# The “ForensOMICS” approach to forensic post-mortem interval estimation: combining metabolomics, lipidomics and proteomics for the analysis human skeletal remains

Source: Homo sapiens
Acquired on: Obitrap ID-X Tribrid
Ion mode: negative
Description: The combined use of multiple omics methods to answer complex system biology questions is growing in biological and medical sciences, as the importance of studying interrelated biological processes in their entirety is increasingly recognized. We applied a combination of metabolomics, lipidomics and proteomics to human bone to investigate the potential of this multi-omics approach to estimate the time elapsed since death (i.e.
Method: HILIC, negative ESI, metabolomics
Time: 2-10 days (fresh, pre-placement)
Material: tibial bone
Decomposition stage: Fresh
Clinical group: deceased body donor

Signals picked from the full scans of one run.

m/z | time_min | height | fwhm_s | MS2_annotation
789.611 | 7.89 | 4.2e5 | 10 |
749.590 | 7.89 | 1.9e5 | 5 |
545.455 | 7.90 | 1.6e5 | 4 |
735.575 | 7.92 | 6.0e5 | 5 |
963.709 | 7.93 | 1.9e6 | 17 |
1031.696 | 7.93 | 1.9e5 | 14 |
841.640 | 7.95 | 2.8e5 | 6 | C47H90N2O8P-
989.725 | 7.97 | 3.7e6 | 15 |
1057.712 | 7.97 | 4.0e5 | 13 |
790.594 | 8.00 | 3.0e5 | 6 |
596.523 | 8.01 | 2.8e5 | 6 | C36H70NO5-
584.523 | 8.04 | 4.2e6 | 5 |
574.495 | 8.04 | 1.1e6 | 5 |
979.698 | 8.04 | 5.0e5 | 17 |
601.513 | 8.04 | 4.8e5 | 5 |
863.621 | 8.04 | 2.7e5 | 8 |
652.511 | 8.04 | 2.4e5 | 5 |
735.575 | 8.05 | 5.2e5 | 5 |
698.500 | 8.05 | 4.6e5 | 5 |
581.524 | 8.05 | 3.7e5 | 5 |
889.637 | 8.05 | 3.4e5 | 6 |
921.700 | 8.05 | 2.4e5 | 19 |
1006.719 | 8.06 | 1.8e5 | 19 |
1005.718 | 8.06 | 1.6e5 | 61 |
723.575 | 8.07 | 1.8e5 | 5 |
761.590 | 8.10 | 5.2e5 | 6 |
973.730 | 8.12 | 1.8e6 | 17 |
749.591 | 8.13 | 6.6e5 | 6 | C45H81O8-
1041.717 | 8.13 | 1.6e5 | 12 |
947.714 | 8.14 | 1.0e6 | 16 |
1173.286 | 8.15 | 4.9e5 | 5 |
596.523 | 8.16 | 3.0e6 | 5 | Cer 35:1;O2, C35H69NO3 [M+HCOO]-
1174.287 | 8.16 | 5.9e5 | 5 |
710.500 | 8.16 | 3.6e5 | 5 |
664.511 | 8.16 | 1.7e5 | 5 | C37H71NNaO7-
586.495 | 8.17 | 9.6e5 | 5 |
613.513 | 8.18 | 4.0e5 | 5 |
837.606 | 8.20 | 4.1e5 | 6 |
481.328 | 8.20 | 2.3e5 | 33 |
931.720 | 8.21 | 1.7e5 | 10 |
559.344 | 8.23 | 2.4e5 | 35 |
563.339 | 8.23 | 2.3e5 | 5 |
806.586 | 8.24 | 3.5e5 | 5 | PC 34:0, C42H84NO8P [M+HCOO]-
1014.707 | 8.24 | 1.9e5 | 5 |
737.591 | 8.25 | 1.5e6 | 5 |
749.591 | 8.25 | 7.0e5 | 6 |
897.627 | 8.25 | 3.9e5 | 5 |
783.596 | 8.25 | 3.5e5 | 5 |
957.735 | 8.25 | 3.2e5 | 12 |
815.637 | 8.25 | 1.9e5 | 7 |
805.577 | 8.25 | 1.6e5 | 5 |
809.575 | 8.26 | 1.8e5 | 5 |
795.594 | 8.28 | 1.7e5 | 16 |
775.606 | 8.29 | 6.6e5 | 6 |
763.606 | 8.30 | 6.2e6 | 6 |
803.625 | 8.30 | 4.5e6 | 6 | C44H88N2O8P-
832.601 | 8.30 | 8.0e5 | 6 | PC 36:1, C44H86NO8P [M+HCOO]-
871.612 | 8.30 | 6.1e5 | 6 | C45H89N2NaO10P-
917.668 | 8.30 | 2.0e5 | 6 |
939.599 | 8.30 | 1.8e5 | 5 |
899.580 | 8.30 | 1.7e5 | 5 |
809.611 | 8.31 | 9.9e5 | 6 |
831.593 | 8.31 | 5.0e5 | 6 |
473.398 | 8.31 | 4.5e5 | 5 | C31H53O3-
735.575 | 8.31 | 2.9e5 | 6 |
855.656 | 8.34 | 8.9e6 | 6 | C47H91N2O6P [M+HCOO]-
923.643 | 8.34 | 1.3e6 | 6 |
991.630 | 8.34 | 3.1e5 | 6 |
845.627 | 8.34 | 2.5e5 | 6 |
991.740 | 8.37 | 1.9e6 | 29 |
829.641 | 8.39 | 4.3e6 | 6 | C46H90N2O8P-
897.627 | 8.39 | 6.3e5 | 5 |
943.683 | 8.39 | 3.6e5 | 20 |
917.705 | 8.39 | 1.7e5 | 3 |
837.607 | 8.40 | 2.5e5 | 6 |
737.591 | 8.41 | 9.5e5 | 5 |
783.596 | 8.42 | 1.6e5 | 6 |
865.637 | 8.42 | 5.3e5 | 5 | C47H91N2NaO8P-
809.612 | 8.43 | 8.8e5 | 6 | C47H85O10-
969.699 | 8.43 | 5.4e5 | 6 |
598.539 | 8.43 | 1.8e5 | 5 |
763.606 | 8.44 | 5.2e6 | 5 |
831.594 | 8.45 | 4.7e5 | 6 |
857.609 | 8.47 | 5.1e5 | 6 |
789.622 | 8.48 | 5.7e6 | 6 | C48H85O8-
835.624 | 8.48 | 8.7e5 | 6 |
744.584 | 8.52 | 5.8e5 | 13 |
594.544 | 8.53 | 3.3e5 | 5 |
681.509 | 8.53 | 2.4e5 | 9 |
982.720 | 8.53 | 2.3e5 | 28 |
653.489 | 8.55 | 4.3e5 | 5 |
491.357 | 8.56 | 7.7e6 | 210 |
965.724 | 8.56 | 1.3e6 | 34 |
730.436 | 8.56 | 8.1e5 | 78 |
627.529 | 8.56 | 8.1e5 | 5 |
450.312 | 8.56 | 7.7e5 | 304 |
939.707 | 8.56 | 5.3e5 | 17 |
683.420 | 8.56 | 5.3e5 | 93 |
663.518 | 8.56 | 5.1e5 | 3 |
921.701 | 8.56 | 3.1e5 | 28 |
1007.735 | 8.56 | 2.9e5 | 21 |
446.903 | 8.56 | 2.5e5 | 31 |
839.621 | 8.56 | 2.0e5 | 12 |
610.539 | 8.57 | 1.4e7 | 5 | C37H72NO5-
600.510 | 8.57 | 2.3e6 | 5 |
950.734 | 8.57 | 8.9e5 | 18 |
724.516 | 8.57 | 4.9e5 | 5 |
678.526 | 8.57 | 4.2e5 | 5 |
981.717 | 8.57 | 4.0e5 | 23 |
641.373 | 8.57 | 3.7e5 | 82 |
707.525 | 8.57 | 3.2e5 | 5 |
919.704 | 8.57 | 2.6e5 | 9 |
649.550 | 8.57 | 2.1e5 | 5 |
935.675 | 8.57 | 1.6e5 | 21 |
743.580 | 8.60 | 1.1e6 | 13 |
857.671 | 8.60 | 3.2e5 | 9 | SM 42:2;O2, C47H93N2O6P [M+HCOO]-
866.641 | 8.60 | 2.9e5 | 10 |
875.682 | 8.61 | 3.1e5 | 6 |
843.656 | 8.63 | 2.1e6 | 5 | C47H92N2O8P-
865.637 | 8.63 | 5.4e5 | 9 | C47H91N2NaO8P-
911.644 | 8.63 | 3.1e5 | 5 |
662.570 | 8.64 | 4.6e5 | 6 |
891.653 | 8.64 | 4.3e5 | 10 |
1178.773 | 8.65 | 2.6e5 | 5 |
967.737 | 8.66 | 6.8e5 | 17 |
923.715 | 8.66 | 6.2e5 | 16 |
626.526 | 8.66 | 2.0e5 | 5 |
636.555 | 8.67 | 9.1e5 | 5 | C39H74NO5-
951.740 | 8.68 | 4.0e5 | 23 |
885.628 | 8.68 | 2.2e5 | 6 |
949.730 | 8.69 | 1.5e6 | 18 |
817.641 | 8.69 | 1.3e6 | 5 | C45H90N2O8P-
948.718 | 8.69 | 4.7e5 | 25 |
961.693 | 8.69 | 3.7e5 | 24 |
937.692 | 8.69 | 2.9e5 | 23 |
777.622 | 8.69 | 2.3e5 | 9 |
688.586 | 8.70 | 4.3e5 | 8 |
1152.758 | 8.70 | 3.6e5 | 5 | C59H110NO20-
922.703 | 8.70 | 1.8e5 | 24 |
987.709 | 8.72 | 5.4e5 | 14 |
919.686 | 8.76 | 2.1e5 | 13 |
975.745 | 8.77 | 2.2e6 | 8 |
963.708 | 8.77 | 7.4e5 | 26 |
1043.733 | 8.78 | 1.9e5 | 14 |
514.891 | 8.79 | 1.8e5 | 30 |
837.609 | 8.79 | 1.8e5 | 7 |
945.699 | 8.80 | 9.4e5 | 7 |
947.713 | 8.80 | 8.0e5 | 27 |
973.729 | 8.80 | 7.9e5 | 35 |
977.755 | 8.80 | 6.2e5 | 16 |
378.916 | 8.80 | 3.1e5 | 34 |
708.612 | 8.80 | 2.9e5 | 6 |
989.724 | 8.81 | 8.8e5 | 22 |
612.554 | 8.83 | 8.7e5 | 5 |
602.526 | 8.84 | 2.4e5 | 5 |
682.596 | 8.85 | 2.2e5 | 5 |
743.580 | 8.85 | 2.2e5 | 5 |
1016.721 | 8.86 | 1.1e6 | 6 | C55H102NO15-
974.733 | 8.86 | 5.2e5 | 28 |
367.242 | 8.86 | 3.4e5 | 60 |
1084.708 | 8.86 | 2.2e5 | 5 | C56H103NNaO17-
609.555 | 8.86 | 6.5e5 | 5 |
990.712 | 8.90 | 8.3e5 | 4 |
777.621 | 8.90 | 1.9e5 | 9 |
1058.694 | 8.91 | 1.7e5 | 4 |
624.554 | 8.94 | 4.3e5 | 5 | C38H74NO5-
971.714 | 8.96 | 1.0e6 | 18 |
1061.632 | 8.96 | 2.7e5 | 5 |
972.656 | 8.96 | 1.9e5 | 5 |
857.671 | 8.97 | 2.3e7 | 5 | C48H94N2O8P-
925.659 | 8.97 | 3.4e6 | 5 |
993.645 | 8.97 | 7.7e5 | 5 |
847.643 | 8.97 | 6.4e5 | 5 |
987.628 | 8.97 | 4.7e5 | 5 |
915.629 | 8.97 | 2.5e5 | 5 |
1055.615 | 8.97 | 2.2e5 | 5 |
797.647 | 8.98 | 4.9e5 | 5 |
676.586 | 8.98 | 2.9e5 | 6 |
765.622 | 9.02 | 8.5e5 | 5 |
811.627 | 9.02 | 2.3e5 | 5 | C47H87O10-
831.657 | 9.03 | 1.6e7 | 5 |
899.643 | 9.03 | 2.1e6 | 5 |
743.580 | 9.03 | 5.6e5 | 8 |
821.628 | 9.03 | 4.7e5 | 5 |
771.631 | 9.03 | 3.3e5 | 5 |
961.613 | 9.03 | 3.1e5 | 5 |
883.686 | 9.03 | 2.1e5 | 5 |
774.484 | 9.03 | 1.9e5 | 74 |
1029.600 | 9.03 | 1.8e5 | 5 |
967.630 | 9.03 | 4.9e5 | 6 |
889.614 | 9.03 | 1.6e5 | 6 |
791.638 | 9.05 | 1.6e6 | 6 |
837.642 | 9.05 | 3.2e5 | 5 |
772.483 | 9.09 | 6.4e5 | 73 |
925.730 | 9.09 | 5.3e5 | 6 |
983.731 | 9.09 | 2.4e5 | 25 |
1013.725 | 9.09 | 1.9e5 | 16 |
1019.733 | 9.11 | 2.5e5 | 7 |
1009.750 | 9.12 | 2.1e5 | 21 |
951.745 | 9.13 | 3.2e6 | 7 |
967.739 | 9.13 | 1.6e6 | 18 |
941.721 | 9.13 | 3.5e5 | 21 |
923.714 | 9.13 | 3.2e5 | 16 |
683.525 | 9.13 | 2.7e5 | 5 |
639.518 | 9.13 | 1.6e5 | 5 |
1035.726 | 9.13 | 1.6e5 | 16 |
665.533 | 9.14 | 4.4e5 | 5 |
1015.739 | 9.14 | 2.6e5 | 50 |
977.761 | 9.15 | 2.8e6 | 15 |
655.505 | 9.15 | 3.7e5 | 6 |
993.755 | 9.17 | 1.8e6 | 17 |
949.730 | 9.17 | 1.3e6 | 16 |
997.729 | 9.17 | 3.4e5 | 51 |
709.541 | 9.17 | 2.5e5 | 6 |
1061.743 | 9.17 | 1.6e5 | 17 |
975.745 | 9.18 | 1.2e6 | 22 |
854.669 | 9.18 | 6.2e5 | 5 | C49H92NO10-
867.652 | 9.18 | 2.2e5 | 6 |
984.735 | 9.18 | 1.6e5 | 17 |
860.689 | 9.21 | 6.0e5 | 6 |
1004.721 | 9.22 | 2.1e5 | 5 |
828.654 | 9.23 | 8.1e5 | 5 |
939.707 | 9.23 | 2.6e5 | 17 |
998.733 | 9.23 | 2.3e5 | 43 |
965.724 | 9.26 | 1.1e6 | 17 |
833.671 | 9.26 | 8.4e5 | 5 | SM 40:0;O2, C45H93N2O6P [M+HCOO]-
622.575 | 9.26 | 4.7e5 | 5 |
991.740 | 9.28 | 1.2e6 | 22 |
628.541 | 9.28 | 9.3e5 | 5 |
979.768 | 9.28 | 5.8e5 | 14 |
1045.748 | 9.28 | 2.7e5 | 13 |
871.687 | 9.28 | 2.6e5 | 6 |
753.546 | 9.28 | 2.3e5 | 9 |
752.547 | 9.28 | 2.2e5 | 5 |
927.684 | 9.28 | 2.1e5 | 12 |
638.570 | 9.29 | 5.0e6 | 5 |
706.557 | 9.29 | 2.1e5 | 5 |
690.601 | 9.31 | 8.8e6 | 5 | C43H80NO5-
680.573 | 9.31 | 1.7e6 | 6 |
707.591 | 9.31 | 4.6e5 | 6 |
758.588 | 9.31 | 4.3e5 | 6 | C44H81NNaO7-
804.579 | 9.31 | 3.4e5 | 6 |
1180.788 | 9.31 | 3.2e5 | 5 | C61H114NO20-
674.606 | 9.31 | 1.6e5 | 6 |
664.586 | 9.35 | 5.1e6 | 5 | C41H78NO5-
845.671 | 9.35 | 4.3e6 | 5 | C46H93N2O6P [M+HCOO]-
654.557 | 9.35 | 1.1e6 | 6 |
913.659 | 9.35 | 6.9e5 | 5 | C48H95N2NaO10P-
953.703 | 9.35 | 3.7e5 | 15 |
981.645 | 9.35 | 2.2e5 | 4 |
732.573 | 9.35 | 2.2e5 | 5 | C42H79NNaO7-
1017.753 | 9.36 | 2.2e5 | 31 |
778.563 | 9.36 | 2.1e5 | 5 |
981.754 | 9.41 | 1.9e5 | 19 |
1001.758 | 9.42 | 2.4e5 | 52 |
527.445 | 9.45 | 7.3e6 | 5 |
999.744 | 9.47 | 4.4e5 | 34 |
446.904 | 9.47 | 2.5e5 | 31 |
514.891 | 9.47 | 2.1e5 | 30 |
384.933 | 9.47 | 1.8e5 | 31 |
1007.771 | 9.49 | 4.3e5 | 17 |
903.689 | 9.50 | 7.0e5 | 9 |
893.661 | 9.50 | 2.0e5 | 10 |
1025.760 | 9.50 | 1.8e5 | 27 |
710.627 | 9.51 | 6.8e5 | 5 |
1033.787 | 9.51 | 4.0e5 | 16 |
640.586 | 9.51 | 3.0e5 | 5 |
700.599 | 9.51 | 1.9e5 | 5 |
1018.737 | 9.52 | 1.3e6 | 5 | C55H104NO15-
1086.724 | 9.52 | 2.5e5 | 5 | C56H105NNaO17-
929.704 | 9.54 | 1.1e6 | 10 |
842.669 | 9.54 | 3.5e5 | 5 | C48H92NO10-
684.611 | 9.55 | 1.7e5 | 5 |
678.601 | 9.56 | 1.9e6 | 5 | C42H80NO5-
668.573 | 9.56 | 4.7e5 | 5 |
637.586 | 9.56 | 2.6e5 | 5 |
991.778 | 9.58 | 3.3e5 | 14 |
995.771 | 9.59 | 3.6e5 | 17 |
945.692 | 9.59 | 3.4e5 | 16 |
885.703 | 9.59 | 2.8e5 | 6 |
969.751 | 9.59 | 1.6e5 | 19 |
955.720 | 9.60 | 2.2e6 | 10 |
652.586 | 9.62 | 1.8e6 | 5 |
1017.793 | 9.62 | 3.5e5 | 15 |
642.557 | 9.62 | 3.0e5 | 5 |
799.662 | 9.64 | 3.9e5 | 5 |
859.687 | 9.65 | 1.7e7 | 5 |
927.674 | 9.65 | 2.4e6 | 6 | C49H97N2NaO10P-
995.661 | 9.65 | 5.8e5 | 6 |
849.659 | 9.65 | 5.2e5 | 6 |
989.644 | 9.65 | 3.9e5 | 5 |
953.760 | 9.65 | 2.6e5 | 7 |
917.646 | 9.65 | 2.1e5 | 6 |
1063.648 | 9.65 | 1.7e5 | 6 |
793.653 | 9.65 | 1.6e5 | 5 |
980.780 | 9.66 | 4.1e5 | 14 |
1057.631 | 9.66 | 2.1e5 | 6 |
979.776 | 9.69 | 6.8e5 | 14 |
991.739 | 9.75 | 2.0e5 | 13 |
691.534 | 9.76 | 5.1e5 | 114 |
846.655 | 9.81 | 1.7e5 | 4 |
856.684 | 9.82 | 9.9e5 | 5 |
924.672 | 9.82 | 1.6e5 | 5 |
676.623 | 9.85 | 2.3e6 | 5 |
692.617 | 9.86 | 3.4e7 | 5 | C43H82NO5-
682.589 | 9.86 | 5.3e6 | 5 |
760.604 | 9.86 | 1.5e6 | 5 |
709.607 | 9.86 | 1.3e6 | 5 |
806.593 | 9.86 | 8.4e5 | 4 |
861.703 | 9.86 | 4.6e5 | 5 | SM 42:0;O2, C47H97N2O6P [M+HCOO]-
731.628 | 9.86 | 3.0e5 | 5 |
646.610 | 9.86 | 2.5e5 | 5 |
822.574 | 9.86 | 1.7e5 | 5 |
650.607 | 9.89 | 2.5e6 | 5 |
780.578 | 9.90 | 6.3e5 | 5 |
718.633 | 9.90 | 3.2e5 | 6 |
620.594 | 9.90 | 1.7e5 | 4 |
656.573 | 9.91 | 3.3e6 | 4 |
734.589 | 9.91 | 9.6e5 | 5 | C42H81NNaO7-
666.602 | 9.92 | 2.2e7 | 5 | C41H80NO5-
1035.803 | 9.92 | 6.7e5 | 16 |
1009.787 | 9.92 | 6.4e5 | 16 |
705.612 | 9.92 | 1.7e5 | 4 |
895.676 | 9.93 | 2.1e5 | 11 |
905.705 | 9.94 | 1.1e6 | 10 |
873.703 | 9.95 | 2.6e5 | 6 |
922.697 | 9.99 | 4.6e5 | 12 |
931.720 | 10.00 | 4.7e6 | 10 |
921.695 | 10.01 | 7.0e5 | 13 |
947.707 | 10.02 | 9.2e5 | 11 |
994.796 | 10.02 | 3.2e5 | 12 |
957.735 | 10.03 | 7.7e6 | 9 |
974.727 | 10.04 | 2.0e5 | 14 |
706.632 | 10.05 | 6.3e5 | 6 | C43H83NO3 [M+HCOO]-
993.793 | 10.05 | 4.4e5 | 13 |
1019.808 | 10.06 | 5.6e5 | 14 |
695.636 | 10.06 | 4.3e5 | 4 |
981.735 | 10.06 | 2.9e5 | 35 |
668.617 | 10.11 | 6.2e5 | 5 | C41H82NO5-
712.643 | 10.14 | 3.3e5 | 5 | C43H86NO6-
941.740 | 10.17 | 2.2e5 | 9 |
664.623 | 10.18 | 5.5e5 | 5 |
710.627 | 10.18 | 2.8e5 | 5 | C43H84NO6-
680.617 | 10.19 | 7.6e6 | 5 | C42H82NO5-
697.607 | 10.19 | 3.9e5 | 5 |
794.595 | 10.19 | 2.7e5 | 5 |
945.736 | 10.19 | 2.1e5 | 11 |
670.589 | 10.20 | 1.6e6 | 5 |
748.604 | 10.20 | 3.1e5 | 5 | C43H83NNaO7-
887.718 | 10.21 | 2.1e5 | 5 | SM 44:1;O2, C49H99N2O6P [M+HCOO]-
755.460 | 10.25 | 2.1e5 | 79 |
676.622 | 10.32 | 2.0e5 | 5 |
923.708 | 10.35 | 7.9e5 | 11 |
925.709 | 10.37 | 3.7e5 | 11 |
907.720 | 10.38 | 5.3e5 | 11 |
682.633 | 10.38 | 2.4e5 | 5 |
933.736 | 10.40 | 4.8e6 | 10 |
720.648 | 10.40 | 8.3e5 | 5 |
976.744 | 10.40 | 2.1e5 | 13 |
949.723 | 10.41 | 9.6e5 | 12 |
912.602 | 10.41 | 1.7e5 | 19 |
652.622 | 10.41 | 1.6e5 | 5 |
959.751 | 10.42 | 8.2e6 | 10 |
805.620 | 10.42 | 2.5e6 | 80 |
763.573 | 10.42 | 2.0e6 | 94 |
405.266 | 10.42 | 6.7e5 | 49 |
983.750 | 10.42 | 3.4e5 | 34 |
954.649 | 10.42 | 2.0e5 | 70 |
833.652 | 10.42 | 1.7e5 | 107 |
985.765 | 10.43 | 2.9e5 | 25 |
678.638 | 10.45 | 2.9e6 | 5 |
808.612 | 10.46 | 6.4e5 | 5 |
824.590 | 10.46 | 2.1e5 | 5 |
689.486 | 10.46 | 1.6e5 | 5 |
694.633 | 10.47 | 3.9e7 | 5 | C43H84NO5-
684.604 | 10.47 | 3.1e6 | 6 |
762.620 | 10.47 | 1.1e6 | 5 | C44H85NNaO7-
711.623 | 10.47 | 7.2e5 | 6 |
648.626 | 10.47 | 3.2e5 | 4 |
733.643 | 10.47 | 2.1e5 | 5 |
986.769 | 10.47 | 1.7e5 | 24 |
878.661 | 10.48 | 1.2e6 | 183 |
835.612 | 10.48 | 8.7e5 | 135 |
807.622 | 10.48 | 6.2e5 | 73 |
937.626 | 10.48 | 1.7e5 | 17 |
943.756 | 10.55 | 2.1e5 | 10 |
947.751 | 10.59 | 1.6e5 | 12 |
696.648 | 10.64 | 5.4e5 | 5 | C43H86NO5-
935.750 | 10.68 | 7.0e5 | 16 |
925.723 | 10.69 | 3.2e5 | 13 |
708.648 | 10.71 | 9.6e5 | 5 | C44H86NO5-
698.620 | 10.72 | 2.8e5 | 6 |
953.740 | 10.77 | 2.3e5 | 16 |
988.786 | 10.81 | 2.2e5 | 17 |
951.738 | 10.82 | 5.0e5 | 15 |
961.767 | 10.84 | 1.6e6 | 15 |
987.782 | 10.84 | 3.5e5 | 16 |
831.560 | 10.86 | 2.4e5 | 66 |
753.544 | 10.90 | 3.3e5 | 48 |
680.653 | 10.92 | 1.7e5 | 5 |
